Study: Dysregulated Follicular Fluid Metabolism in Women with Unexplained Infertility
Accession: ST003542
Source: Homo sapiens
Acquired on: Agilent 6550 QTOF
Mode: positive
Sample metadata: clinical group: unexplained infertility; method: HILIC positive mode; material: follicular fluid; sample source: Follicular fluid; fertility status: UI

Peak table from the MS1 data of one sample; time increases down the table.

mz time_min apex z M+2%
259.149 1.17 5.0e4 - -
135.079 1.17 5.0e4 - -
281.136 1.17 4.8e4 - -
243.181 1.17 3.6e4 2 -
446.249 1.17 3.3e4 - -
267.178 1.17 3.2e4 1 -
281.193 1.17 3.2e4 1 -
346.219 1.17 2.9e4 1 -
295.115 1.17 2.8e4 - -
170.124 1.17 2.7e4 2 -
223.152 1.17 2.1e4 - -
105.069 1.17 2.0e4 - -
138.126 1.17 1.6e4 - -
156.101 1.17 1.5e4 - -
476.301 1.17 1.5e4 1 -
527.287 1.17 1.4e4 - -
520.327 1.17 1.3e4 - -
158.116 1.17 1.3e4 - -
103.074 1.17 1.1e4 - -
202.215 1.17 1.1e4 - -
153.137 1.17 1.1e4 - -
564.353 1.17 1.0e4 - -
147.099 1.17 1.0e4 - -
231.118 1.21 3.2e5 1 -
245.134 1.21 2.1e5 1 2
188.090 1.21 1.2e5 - -
156.064 1.21 8.5e4 - -
114.090 1.21 8.2e4 - -
116.106 1.21 5.2e4 - -
275.144 1.21 5.0e4 1 -
218.209 1.21 4.1e4 1 -
382.412 1.21 4.0e4 - -
209.136 1.21 2.8e4 - -
248.219 1.21 2.4e4 - -
133.083 1.21 2.1e4 - -
301.113 1.21 2.1e4 - -
315.222 1.21 2.0e4 - -
181.024 1.21 1.9e4 - -
201.107 1.21 1.7e4 - -
253.162 1.21 1.7e4 - -
305.153 1.21 1.7e4 - -
290.266 1.21 1.6e4 - -
344.224 1.21 1.4e4 - -
388.250 1.21 1.3e4 - -
189.097 1.21 1.3e4 - -
283.173 1.21 1.2e4 - -
241.146 1.21 1.2e4 - -
350.171 1.21 1.1e4 1 -
247.093 1.21 1.1e4 - -
320.160 1.21 9.6e3 - -
317.161 1.21 9.5e3 - -
203.006 1.21 9.2e3 - -
100.075 1.27 5.9e5 1 -
185.127 1.27 5.6e4 1 -
187.092 1.27 5.0e4 - -
249.074 1.27 3.7e4 - -
261.128 1.27 3.4e4 - -
126.091 1.27 2.8e4 - -
227.173 1.27 2.1e4 - -
239.146 1.27 1.9e4 - -
134.070 1.27 1.4e4 - -
125.106 1.27 1.3e4 - -
163.121 1.27 1.1e4 - -
263.103 1.27 8.7e3 - -
217.103 1.33 1.6e5 1 -
195.120 1.33 3.6e4 - -
207.108 1.33 2.7e4 1 -
173.077 1.38 8.3e4 1 -
123.054 1.38 2.2e4 - -
176.126 1.38 1.4e4 - -
246.204 1.50 1.6e5 1 -
293.241 1.50 8.4e4 1 -
160.131 1.50 1.6e4 - -
159.111 1.50 9.4e3 - -
208.152 1.56 1.4e5 1 -
153.064 1.56 3.9e4 - -
340.256 1.56 1.7e4 - -
172.038 1.56 1.4e4 - -
441.327 1.56 1.2e4 - -
251.032 1.56 1.0e4 - -
362.237 1.56 1.0e4 - -
160.095 1.56 8.6e3 - -
202.179 1.63 4.3e6 1 1
102.090 1.63 8.6e4 1 -
123.115 1.63 9.6e3 - -
130.085 1.63 8.5e3 - -
235.059 1.72 2.3e5 1 -
287.071 1.72 1.7e4 1 -
144.064 1.72 1.1e4 - -
142.121 1.72 8.5e3 - -
114.126 1.77 1.4e4 - -
275.100 1.77 8.4e3 - -
171.147 1.85 1.4e5 1 -
201.157 1.85 4.7e4 - -
250.985 1.85 1.4e4 - -
112.075 1.85 1.1e4 - -
172.166 1.85 9.1e3 - -
453.339 1.85 8.5e3 1 -
158.061 1.91 1.3e5 1 5
175.088 1.91 9.4e4 1 5
144.100 1.91 2.4e4 1 -
171.111 1.97 2.7e4 1 -
118.121 2.02 1.4e4 1 -
154.096 2.19 1.3e4 1 -
104.106 2.30 6.6e6 1 -
126.090 2.30 2.7e4 1 -
143.116 2.30 1.9e4 1 -
158.152 2.36 1.1e5 1 -
108.079 2.36 1.3e4 - -
381.202 2.44 1.4e4 1 -
218.968 2.48 3.8e4 1 5
130.107 2.54 1.4e6 1 -
113.081 2.54 4.0e4 - -
159.111 2.64 1.3e4 - -
243.081 2.83 1.0e4 1 -
150.111 2.86 3.5e4 1 -
151.059 2.86 1.8e4 - -
348.116 3.04 1.5e4 - -
776.506 3.04 1.2e4 - -
528.265 3.04 9.3e3 - -
152.020 3.11 1.5e4 - -
136.047 3.17 1.6e5 1 -
249.104 3.17 4.4e4 1 -
114.065 3.21 5.0e6 1 -
227.123 3.21 1.2e5 1 -
174.147 3.28 1.7e4 1 -
416.224 3.41 2.7e4 1 5
208.131 3.47 1.0e4 1 -
127.072 3.60 8.9e3 - -
128.069 4.04 7.1e4 1 -
186.110 4.04 6.4e4 1 -
100.075 4.04 2.1e4 - -
537.530 4.04 1.6e4 1 -
338.338 4.04 1.1e4 1 -
119.059 4.04 8.6e3 - -
137.044 4.11 1.4e5 1 -
159.026 4.11 1.1e4 - -
160.131 4.18 3.9e4 1 -
112.075 4.18 1.7e4 1 -
129.101 4.18 1.3e4 - -
565.561 4.18 1.1e4 1 -
415.207 4.18 9.7e3 1 -
294.948 4.18 9.4e3 - -
274.271 4.18 9.4e3 1 -
112.049 4.25 3.2e4 1 -
585.369 4.25 3.1e4 1 8
300.152 4.25 2.4e4 1 -
250.985 4.25 1.6e4 - -
155.052 4.25 1.3e4 - -
170.124 4.25 1.0e4 2 -
255.099 4.25 8.6e3 2 -
159.147 4.25 8.4e3 - -
118.085 4.31 3.8e4 - -
126.101 4.40 1.5e4 - -
166.070 4.45 7.7e4 1 3
134.070 4.45 2.5e4 1 -
318.188 4.45 1.8e4 - -
275.099 4.45 1.0e4 - -
609.275 4.55 1.0e5 1 7
423.166 4.55 7.7e4 - -
314.229 4.55 5.7e4 1 -
249.074 4.55 4.2e4 1 -
316.245 4.55 4.2e4 1 -
202.142 4.55 2.0e4 1 -
297.145 4.55 1.4e4 1 -
144.100 4.55 1.3e4 - -
814.625 4.55 1.2e4 1 20
300.214 4.55 1.1e4 - -
158.061 4.55 1.0e4 - -
455.114 4.55 9.7e3 1 -
212.093 4.55 8.8e3 - -
175.142 4.60 6.5e4 1 -
288.214 4.60 5.7e4 1 -
310.198 4.60 2.7e4 - -
170.090 4.60 1.5e4 - -
312.213 4.60 1.4e4 - -
263.103 4.60 1.3e4 - -
143.152 4.60 1.2e4 - -
104.069 4.60 1.1e4 - -
251.032 4.60 1.1e4 - -
143.116 4.60 1.1e4 - -
112.111 4.60 9.4e3 - -
786.593 4.60 8.7e3 1 -
286.198 4.68 4.7e4 1 -
518.317 4.68 2.5e4 1 -
382.412 4.68 1.4e4 1 -
320.160 4.68 1.2e4 1 -
252.160 4.68 9.7e3 - -
194.115 4.68 9.3e3 - -
369.214 4.68 8.9e3 - -
185.137 4.68 8.5e3 - -
121.038 4.74 4.9e4 1 -
434.237 4.74 3.3e4 1 -
269.123 4.74 2.5e4 - -
426.271 4.74 1.8e4 - -
157.142 4.74 1.6e4 - -
505.273 4.74 1.5e4 - -
483.293 4.74 1.3e4 - -
448.252 4.74 1.2e4 1 -
453.163 4.74 1.1e4 1 -
